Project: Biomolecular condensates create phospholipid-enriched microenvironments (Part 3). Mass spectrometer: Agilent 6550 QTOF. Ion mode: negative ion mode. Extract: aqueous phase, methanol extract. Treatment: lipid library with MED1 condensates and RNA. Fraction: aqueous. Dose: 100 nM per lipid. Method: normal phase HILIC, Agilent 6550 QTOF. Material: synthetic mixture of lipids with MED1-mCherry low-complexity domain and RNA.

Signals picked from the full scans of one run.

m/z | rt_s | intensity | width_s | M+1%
289.274 | 428 | 5.0e4 | 7 | -
335.048 | 429 | 1.3e6 | 17 | 11
649.117 | 429 | 4.4e4 | 26 | -
315.041 | 430 | 3.5e5 | 65 | 12
161.021 | 431 | 3.0e5 | 17 | -
289.272 | 442 | 4.6e4 | 5 | -
147.030 | 443 | 5.9e4 | 13 | -
171.067 | 451 | 3.9e5 | 13 | 9
127.076 | 451 | 4.2e4 | 12 | -
919.227 | 456 | 8.1e4 | 52 | 39
551.066 | 457 | 4.3e4 | 9 | -
187.063 | 462 | 7.5e4 | 14 | -
941.209 | 462 | 4.3e4 | 62 | -
351.050 | 463 | 2.2e5 | 127 | -
161.045 | 463 | 4.9e4 | 10 | -
369.060 | 466 | 1.8e5 | 125 | -
333.038 | 469 | 5.1e4 | 142 | -
627.136 | 471 | 4.5e4 | 76 | -
187.097 | 472 | 4.7e4 | 10 | -
192.088 | 472 | 6.1e4 | 10 | -
117.020 | 477 | 1.3e5 | 9 | -
389.005 | 479 | 3.0e5 | 13 | 13
203.021 | 479 | 8.1e4 | 10 | -
313.065 | 480 | 2.3e5 | 117 | 13
160.026 | 483 | 7.5e5 | 14 | -
174.041 | 483 | 5.4e5 | 11 | 8
116.035 | 483 | 4.9e4 | 16 | -
171.067 | 484 | 4.8e5 | 35 | 9
127.076 | 484 | 5.4e4 | 23 | -
89.024 | 491 | 4.1e4 | 17 | -
308.994 | 492 | 5.1e4 | 10 | -
133.015 | 493 | 7.2e6 | 14 | 4
115.004 | 493 | 2.8e5 | 14 | 5
314.966 | 493 | 5.6e4 | 14 | 18
264.967 | 494 | 4.7e4 | 10 | -
236.988 | 496 | 1.8e5 | 17 | 12
235.992 | 496 | 4.4e4 | 18 | -
147.030 | 499 | 6.5e4 | 9 | -
88.988 | 500 | 2.7e5 | 12 | -
272.089 | 500 | 2.2e5 | 12 | -
176.056 | 500 | 1.0e5 | 9 | -
288.950 | 500 | 6.4e4 | 11 | -
256.236 | 500 | 4.2e4 | 259 | -
319.115 | 501 | 2.7e5 | 11 | 14
284.268 | 501 | 4.9e4 | 276 | -
172.025 | 502 | 4.2e4 | 8 | -
190.036 | 503 | 1.2e6 | 6 | 7
389.051 | 507 | 2.9e6 | 16 | 12
117.020 | 507 | 1.1e5 | 43 | -
467.027 | 507 | 8.0e4 | 16 | 22
288.003 | 507 | 7.6e4 | 10 | 17
370.055 | 507 | 4.9e4 | 11 | -
449.017 | 507 | 4.9e4 | 17 | 25
411.031 | 507 | 4.3e4 | 19 | -
59.014 | 508 | 1.8e6 | 241 | -
99.009 | 508 | 5.1e4 | 174 | -
175.937 | 510 | 1.7e5 | 47 | -
216.910 | 510 | 4.1e4 | 20 | -
194.927 | 512 | 3.9e5 | 11 | -
196.976 | 512 | 1.6e5 | 9 | 6
96.960 | 513 | 4.1e6 | 46 | -
176.935 | 513 | 2.2e5 | 47 | -
98.957 | 513 | 1.7e5 | 46 | -
174.938 | 514 | 2.9e6 | 47 | -
233.155 | 514 | 2.1e5 | 237 | -
227.202 | 514 | 7.4e4 | 267 | -
270.925 | 515 | 1.0e5 | 51 | 14
329.029 | 515 | 1.0e5 | 11 | -
269.248 | 515 | 5.0e4 | 274 | -
241.217 | 515 | 4.2e4 | 133 | -
141.017 | 515 | 4.2e4 | 121 | -
193.087 | 515 | 4.2e4 | 180 | 22
223.134 | 516 | 2.8e5 | 162 | 15
231.062 | 516 | 4.8e4 | 12 | -
283.264 | 517 | 2.2e5 | 275 | -
292.946 | 518 | 1.5e5 | 93 | -
239.129 | 519 | 6.1e4 | 301 | -
255.233 | 520 | 2.3e5 | 272 | -
360.036 | 523 | 4.1e6 | 12 | 10
438.012 | 523 | 1.3e5 | 13 | 20
420.002 | 524 | 9.3e4 | 12 | 20
249.026 | 525 | 4.8e5 | 9 | 10
361.994 | 525 | 1.6e5 | 13 | 24
187.072 | 525 | 6.1e4 | 17 | -
262.069 | 526 | 7.7e6 | 14 | 8
284.049 | 526 | 4.4e4 | 12 | -
218.078 | 527 | 2.7e5 | 17 | 8
340.045 | 527 | 9.8e4 | 15 | 18
322.034 | 527 | 7.9e4 | 15 | -
525.143 | 527 | 4.5e4 | 11 | -
132.031 | 533 | 5.8e5 | 15 | -
203.067 | 534 | 1.3e5 | 14 | -
60.017 | 535 | 4.2e4 | 206 | -
254.912 | 537 | 4.4e4 | 52 | -
352.997 | 539 | 3.6e5 | 12 | 15
356.993 | 539 | 1.3e5 | 12 | -
131.035 | 539 | 6.8e4 | 54 | -
241.144 | 540 | 1.0e5 | 180 | -
229.047 | 540 | 6.8e4 | 10 | -
351.220 | 540 | 4.8e4 | 108 | -
145.042 | 541 | 5.5e4 | 20 | -
252.915 | 544 | 3.0e5 | 51 | -
194.906 | 544 | 1.4e5 | 66 | -
639.091 | 546 | 4.3e4 | 9 | 28
347.004 | 547 | 1.5e6 | 11 | 15
172.998 | 547 | 2.3e5 | 12 | 14
350.998 | 547 | 9.4e4 | 11 | -
368.988 | 547 | 8.9e4 | 14 | -
695.013 | 547 | 6.2e4 | 8 | 36
173.997 | 548 | 9.5e4 | 12 | 15
335.048 | 549 | 5.2e5 | 25 | 11
351.049 | 549 | 4.5e4 | 24 | -
340.001 | 550 | 1.8e5 | 22 | 26
542.950 | 550 | 7.6e4 | 15 | 25
315.041 | 551 | 4.8e5 | 26 | 13
155.002 | 551 | 2.6e5 | 184 | -
343.995 | 551 | 2.0e5 | 24 | -
373.010 | 551 | 5.6e4 | 31 | -
291.084 | 552 | 5.3e6 | 29 | 10
172.958 | 552 | 2.1e5 | 110 | -
379.251 | 552 | 5.3e4 | 106 | -
319.115 | 553 | 6.8e5 | 14 | 13
243.087 | 553 | 1.6e5 | 7 | 14
185.082 | 553 | 7.6e4 | 107 | 12
336.898 | 553 | 5.3e4 | 10 | 21
294.890 | 553 | 5.0e4 | 49 | -
311.901 | 553 | 4.9e4 | 49 | -
232.925 | 554 | 7.1e5 | 90 | -
309.171 | 554 | 5.0e5 | 46 | 19
292.892 | 554 | 3.1e5 | 48 | -
310.902 | 554 | 2.5e5 | 48 | -
293.176 | 554 | 1.8e5 | 35 | 18
246.940 | 554 | 1.3e5 | 68 | -
170.082 | 554 | 1.3e5 | 12 | -
116.928 | 554 | 1.2e5 | 65 | -
157.062 | 554 | 1.2e5 | 10 | -
115.921 | 554 | 1.2e5 | 174 | -
174.041 | 554 | 1.1e5 | 32 | -
234.922 | 554 | 9.7e4 | 90 | -
323.187 | 554 | 8.2e4 | 95 | 22
370.868 | 554 | 7.8e4 | 9 | 26
483.135 | 554 | 7.0e4 | 7 | 29
293.891 | 554 | 6.0e4 | 51 | -
405.158 | 554 | 5.9e4 | 29 | -
252.015 | 554 | 5.6e4 | 64 | -
277.181 | 554 | 5.2e4 | 123 | -
344.040 | 554 | 5.0e4 | 64 | -
100.934 | 554 | 4.7e4 | 175 | -
331.026 | 554 | 4.6e4 | 7 | -
208.935 | 554 | 4.4e4 | 6 | -
330.094 | 555 | 1.2e5 | 11 | 15
233.925 | 555 | 1.1e5 | 92 | -
130.945 | 555 | 7.5e4 | 180 | -
289.115 | 559 | 7.1e4 | 13 | -
351.998 | 559 | 6.2e4 | 12 | -
327.080 | 560 | 1.3e5 | 27 | -
237.092 | 560 | 9.4e4 | 10 | -
383.076 | 562 | 2.3e5 | 26 | 16
365.064 | 562 | 5.2e4 | 26 | -
403.066 | 563 | 5.8e5 | 18 | 13
405.025 | 563 | 3.7e5 | 26 | 23
543.197 | 563 | 5.7e4 | 9 | -
653.108 | 563 | 4.4e4 | 10 | -
305.101 | 564 | 2.3e7 | 28 | 19
273.073 | 564 | 2.8e5 | 28 | 11
611.205 | 565 | 4.3e5 | 14 | 25
191.020 | 565 | 2.2e5 | 10 | -
303.191 | 565 | 5.8e4 | 7 | -
633.187 | 566 | 1.5e5 | 12 | 28
589.160 | 570 | 6.7e4 | 11 | -
261.074 | 572 | 7.4e6 | 14 | 10
359.040 | 572 | 1.6e5 | 14 | 15
360.999 | 573 | 5.7e4 | 15 | -
339.049 | 574 | 7.4e4 | 13 | -
321.038 | 574 | 5.0e4 | 13 | -
203.067 | 575 | 5.6e4 | 22 | -
344.000 | 576 | 4.5e4 | 16 | -
619.171 | 578 | 4.3e4 | 13 | -
389.050 | 579 | 1.3e5 | 12 | -
145.039 | 579 | 1.1e5 | 12 | -
310.902 | 579 | 7.5e4 | 15 | -
313.065 | 579 | 5.8e4 | 11 | -
605.156 | 579 | 5.5e4 | 9 | -
292.088 | 580 | 8.8e5 | 10 | -
292.892 | 580 | 1.0e5 | 14 | -
391.010 | 580 | 5.1e4 | 11 | -
369.060 | 581 | 4.7e4 | 12 | -
604.178 | 585 | 7.9e4 | 13 | -
312.081 | 586 | 6.1e4 | 15 | -
391.018 | 586 | 4.5e4 | 11 | -
388.066 | 587 | 2.2e5 | 13 | -
603.187 | 587 | 1.9e5 | 10 | -
390.025 | 587 | 1.3e5 | 12 | -
246.109 | 587 | 6.5e4 | 11 | -
290.101 | 588 | 1.9e7 | 12 | -
581.206 | 588 | 3.1e5 | 9 | 23
368.076 | 589 | 1.1e5 | 12 | -
215.068 | 592 | 1.4e6 | 12 | 9
314.993 | 593 | 5.9e4 | 13 | -
635.113 | 593 | 4.4e4 | 8 | -
343.020 | 594 | 9.6e4 | 9 | -
344.005 | 596 | 1.2e5 | 12 | 17
201.088 | 597 | 7.2e4 | 10 | -
307.080 | 598 | 2.7e6 | 10 | 11
405.070 | 598 | 1.7e5 | 10 | 13
233.078 | 598 | 1.3e5 | 10 | -
157.098 | 598 | 9.0e4 | 11 | -
385.055 | 598 | 6.1e4 | 11 | -
98.965 | 598 | 4.6e4 | 11 | -
176.942 | 599 | 1.2e5 | 11 | -
327.081 | 600 | 4.8e4 | 13 | -
319.114 | 601 | 1.2e5 | 17 | 15
194.906 | 601 | 8.3e4 | 19 | -
310.902 | 601 | 7.9e4 | 14 | -
292.892 | 602 | 1.1e5 | 14 | -
335.047 | 604 | 1.1e5 | 21 | -
313.065 | 606 | 8.5e4 | 13 | -
351.050 | 608 | 1.7e5 | 15 | 19
369.060 | 608 | 1.5e5 | 14 | 19
333.039 | 608 | 4.9e4 | 13 | -
389.050 | 608 | 2.6e5 | 11 | 13
391.009 | 608 | 2.0e5 | 13 | 22
145.540 | 609 | 4.2e4 | 26 | -
238.892 | 612 | 1.1e5 | 23 | -
605.147 | 617 | 6.4e5 | 9 | 34
313.055 | 617 | 3.4e5 | 8 | 24
919.209 | 617 | 7.0e4 | 8 | 62
156.023 | 617 | 4.2e4 | 4 | -
333.039 | 623 | 4.4e4 | 9 | -
115.921 | 624 | 5.0e4 | 6 | -
329.030 | 630 | 1.9e5 | 12 | -
164.012 | 632 | 1.0e5 | 13 | -
621.121 | 633 | 3.2e5 | 13 | 21
951.158 | 633 | 9.2e4 | 10 | 34
913.213 | 634 | 5.2e5 | 12 | 34
291.087 | 635 | 2.5e7 | 428 | -
605.156 | 643 | 3.2e5 | 9 | 23
313.065 | 643 | 4.6e4 | 6 | -
292.088 | 645 | 7.6e6 | 47 | 17
247.094 | 645 | 1.9e5 | 46 | -
123.044 | 648 | 1.3e5 | 9 | -
145.039 | 649 | 6.2e5 | 11 | -
145.541 | 649 | 7.7e4 | 11 | -
233.078 | 656 | 4.7e5 | 6 | 10
215.068 | 656 | 4.4e5 | 6 | -
329.030 | 656 | 1.7e5 | 7 | -
122.970 | 659 | 2.3e6 | 24 | -
124.966 | 659 | 7.1e4 | 25 | -
313.065 | 659 | 5.9e4 | 138 | -
320.881 | 661 | 8.5e4 | 16 | -
176.949 | 661 | 6.1e4 | 61 | -
262.910 | 661 | 5.0e4 | 15 | -
322.877 | 661 | 4.3e4 | 15 | -
98.972 | 662 | 1.4e5 | 39 | -
240.908 | 662 | 8.5e4 | 23 | -
174.953 | 662 | 4.2e4 | 94 | -
123.969 | 663 | 1.1e5 | 25 | -
180.941 | 666 | 2.2e5 | 24 | -
100.968 | 667 | 7.3e4 | 28 | -
178.945 | 669 | 7.0e4 | 39 | -
238.912 | 669 | 5.5e4 | 29 | -
286.910 | 670 | 5.6e4 | 26 | -
284.915 | 673 | 1.3e5 | 30 | -
282.919 | 673 | 4.6e4 | 28 | -
342.886 | 676 | 4.3e4 | 29 | -
255.233 | 677 | 5.5e4 | 513 | -
283.264 | 680 | 4.8e4 | 354 | -
144.976 | 683 | 4.7e4 | 53 | -
248.973 | 690 | 1.9e5 | 401 | -
415.063 | 691 | 5.0e4 | 56 | -
204.942 | 693 | 6.4e4 | 50 | -
606.158 | 696 | 5.3e4 | 149 | -
216.962 | 702 | 5.3e4 | 93 | -
389.050 | 704 | 6.2e4 | 62 | -
202.946 | 705 | 2.4e5 | 87 | -
201.950 | 713 | 5.2e4 | 98 | -
289.275 | 723 | 4.8e4 | 32 | -
175.073 | 724 | 2.7e5 | 10 | -
157.062 | 724 | 9.2e4 | 10 | -
292.156 | 728 | 2.1e5 | 6 | -
391.009 | 742 | 1.2e5 | 240 | -
289.273 | 767 | 5.1e4 | 9 | -
351.050 | 778 | 1.7e5 | 305 | 19
333.039 | 781 | 4.6e4 | 281 | -
289.278 | 793 | 5.2e4 | 5 | -
369.060 | 808 | 1.5e5 | 299 | -
292.156 | 841 | 2.4e5 | 13 | -
289.282 | 850 | 5.5e4 | 5 | -
389.050 | 863 | 7.9e4 | 259 | -
473.034 | 868 | 6.2e4 | 269 | -
292.156 | 872 | 2.4e5 | 30 | -
289.278 | 899 | 5.7e4 | 16 | -
315.042 | 959 | 2.9e5 | 265 | -
289.278 | 960 | 5.6e4 | 9 | -
194.906 | 964 | 6.8e4 | 241 | -
605.155 | 981 | 4.8e4 | 44 | -
380.906 | 995 | 5.5e4 | 145 | -
350.914 | 999 | 5.3e4 | 152 | -
258.921 | 1000 | 5.0e4 | 175 | -
336.899 | 1005 | 6.7e4 | 180 | -
273.073 | 1005 | 1.1e5 | 351 | -
262.068 | 1010 | 6.0e4 | 329 | -
305.100 | 1022 | 6.6e6 | 136 | 11
290.100 | 1025 | 1.9e5 | 39 | -
319.115 | 1031 | 1.7e5 | 30 | -
343.996 | 1034 | 4.8e6 | 18 | 12
342.000 | 1034 | 2.7e5 | 19 | 13
171.067 | 1037 | 2.3e5 | 33 | 10
208.935 | 1040 | 5.9e4 | 16 | -
483.135 | 1041 | 9.2e4 | 16 | 31
103.004 | 1042 | 4.3e4 | 18 | -
117.019 | 1044 | 2.1e5 | 19 | 6
61.988 | 1044 | 6.9e4 | 22 | -
239.129 | 1075 | 6.3e4 | 128 | -
113.022 | 1076 | 4.2e4 | 108 | -
439.032 | 1078 | 4.6e4 | 84 | -
335.047 | 1079 | 1.6e5 | 193 | -
143.022 | 1081 | 5.2e4 | 93 | -
176.984 | 1082 | 4.5e4 | 118 | -
357.029 | 1083 | 8.7e4 | 115 | -
469.029 | 1083 | 5.1e4 | 51 | -
305.023 | 1085 | 3.6e5 | 61 | 10
141.017 | 1086 | 6.0e6 | 93 | 4
223.020 | 1086 | 4.9e5 | 73 | -
387.026 | 1088 | 1.5e5 | 55 | 14
61.988 | 1131 | 6.4e4 | 30 | -
169.018 | 1132 | 9.4e4 | 516 | -
117.019 | 1132 | 2.4e5 | 25 | 5
200.989 | 1132 | 9.4e4 | 144 | 13
174.955 | 1132 | 5.4e4 | 144 | -
103.004 | 1134 | 5.0e4 | 23 | -
232.979 | 1135 | 5.3e4 | 138 | -
172.958 | 1136 | 5.2e5 | 171 | -
483.136 | 1136 | 1.1e5 | 25 | 31
154.949 | 1136 | 1.0e5 | 162 | -
208.935 | 1136 | 6.6e4 | 21 | -
187.974 | 1136 | 4.6e4 | 138 | -
467.140 | 1136 | 4.2e4 | 20 | 31
186.974 | 1137 | 4.0e5 | 145 | -
173.958 | 1137 | 5.9e4 | 91 | -
123.012 | 1138 | 4.7e4 | 169 | -
94.981 | 1139 | 2.5e5 | 181 | -
108.996 | 1139 | 2.1e5 | 162 | -
185.082 | 1140 | 9.3e4 | 56 | 12
171.067 | 1141 | 2.7e5 | 51 | -
76.970 | 1141 | 5.0e4 | 165 | -
327.081 | 1143 | 7.2e4 | 201 | -
155.002 | 1146 | 3.7e5 | 621 | -
313.065 | 1147 | 2.9e5 | 204 | -
319.115 | 1147 | 2.3e5 | 79 | -
316.045 | 1147 | 4.3e4 | 331 | -
405.159 | 1149 | 4.9e4 | 62 | -
315.042 | 1151 | 3.7e5 | 329 | -
123.044 | 1165 | 5.6e4 | 134 | -
262.068 | 1171 | 5.9e4 | 155 | -
145.039 | 1173 | 2.9e5 | 151 | -
247.094 | 1206 | 7.3e4 | 201 | -
291.086 | 1209 | 2.1e7 | 214 | 14
294.091 | 1222 | 5.0e4 | 196 | -
293.089 | 1226 | 5.1e5 | 200 | -
344.998 | 1311 | 1.9e5 | 196 | -
342.000 | 1321 | 9.0e4 | 192 | -
343.996 | 1323 | 1.4e6 | 187 | -
292.892 | 1366 | 1.1e5 | 230 | -
258.922 | 1372 | 2.3e5 | 233 | -
544.847 | 1372 | 4.9e4 | 152 | -
380.906 | 1374 | 4.0e5 | 168 | -
393.925 | 1374 | 8.2e4 | 138 | -
336.899 | 1375 | 3.9e5 | 217 | 22
351.914 | 1375 | 1.0e5 | 199 | -
335.902 | 1375 | 9.2e4 | 214 | -
352.912 | 1375 | 7.0e4 | 193 | -
486.878 | 1375 | 5.6e4 | 141 | -
395.921 | 1375 | 4.9e4 | 123 | -
379.909 | 1376 | 1.9e5 | 166 | -
483.883 | 1376 | 1.5e5 | 136 | -
440.873 | 1376 | 1.4e5 | 167 | 34
498.895 | 1376 | 5.7e4 | 111 | -
246.940 | 1377 | 1.2e5 | 290 | -
349.918 | 1377 | 1.0e5 | 189 | -
382.904 | 1377 | 7.6e4 | 154 | -
259.921 | 1377 | 4.6e4 | 226 | -
364.930 | 1379 | 9.2e4 | 191 | 27
257.925 | 1379 | 5.8e4 | 231 | -
260.919 | 1379 | 4.5e4 | 213 | -
350.914 | 1380 | 4.1e5 | 199 | -
485.880 | 1380 | 8.7e4 | 130 | -
587.856 | 1380 | 7.2e4 | 115 | -
381.906 | 1382 | 1.2e5 | 161 | -
439.876 | 1382 | 6.7e4 | 148 | -
233.925 | 1382 | 4.4e4 | 253 | -
484.880 | 1383 | 2.4e5 | 138 | -
272.937 | 1383 | 1.6e5 | 229 | -
310.902 | 1383 | 7.9e4 | 269 | -
276.932 | 1383 | 5.6e4 | 226 | -
302.929 | 1385 | 7.0e4 | 153 | -
394.921 | 1386 | 1.7e5 | 134 | -
316.944 | 1386 | 5.4e4 | 158 | -
588.854 | 1387 | 9.1e4 | 117 | -
487.050 | 1387 | 7.3e4 | 244 | -
